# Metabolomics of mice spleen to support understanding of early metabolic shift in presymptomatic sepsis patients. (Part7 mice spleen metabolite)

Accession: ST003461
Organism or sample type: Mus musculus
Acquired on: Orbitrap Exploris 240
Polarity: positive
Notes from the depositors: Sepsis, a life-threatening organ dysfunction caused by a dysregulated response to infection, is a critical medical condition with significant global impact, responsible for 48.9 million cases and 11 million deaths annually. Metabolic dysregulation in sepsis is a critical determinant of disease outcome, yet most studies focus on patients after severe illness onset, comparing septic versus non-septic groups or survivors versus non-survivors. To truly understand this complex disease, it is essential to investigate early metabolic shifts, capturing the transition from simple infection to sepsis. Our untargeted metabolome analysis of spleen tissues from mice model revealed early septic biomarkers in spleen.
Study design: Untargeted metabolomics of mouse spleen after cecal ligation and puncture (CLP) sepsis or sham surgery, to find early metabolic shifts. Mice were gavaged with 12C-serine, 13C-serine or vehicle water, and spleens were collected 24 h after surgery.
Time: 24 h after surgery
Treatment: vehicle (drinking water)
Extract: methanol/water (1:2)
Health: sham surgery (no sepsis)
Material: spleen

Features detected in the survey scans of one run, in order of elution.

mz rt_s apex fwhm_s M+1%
205.121 148 4.9e5 4 -
90.055 149 7.0e5 3 -
183.074 149 3.7e5 5 -
362.010 149 2.9e5 4 11
218.113 150 7.4e5 4 10
80.049 151 4.4e5 12 -
73.969 151 3.1e5 4 -
227.103 151 4.8e5 5 11
244.129 151 4.3e5 5 12
226.118 151 3.8e5 5 12
287.117 151 3.0e5 4 12
276.167 154 1.3e6 4 11
120.065 156 2.4e6 4 5
173.092 156 1.6e6 5 7
213.085 156 5.7e5 4 -
200.103 156 2.4e6 4 8
201.087 156 2.1e6 5 10
73.969 157 3.0e5 27 -
84.044 158 7.4e5 5 4
370.172 159 4.1e5 5 16
306.159 160 2.3e6 5 12
275.135 162 4.5e5 4 10
80.049 167 4.9e5 14 -
117.959 167 1.5e6 9 -
235.092 168 3.0e5 4 10
248.124 172 2.4e6 5 9
230.113 173 3.5e5 5 -
231.097 173 3.5e5 5 11
324.167 175 4.0e5 13 18
310.176 177 6.2e5 5 17
215.648 178 5.0e5 6 20
262.176 180 1.6e6 5 12
117.959 180 1.5e6 14 -
262.140 180 1.3e6 5 10
187.108 180 3.6e5 18 10
319.140 182 4.3e5 4 15
72.081 185 1.1e6 6 4
276.119 186 2.8e5 4 13
349.208 187 2.0e6 5 15
204.087 187 6.3e5 5 7
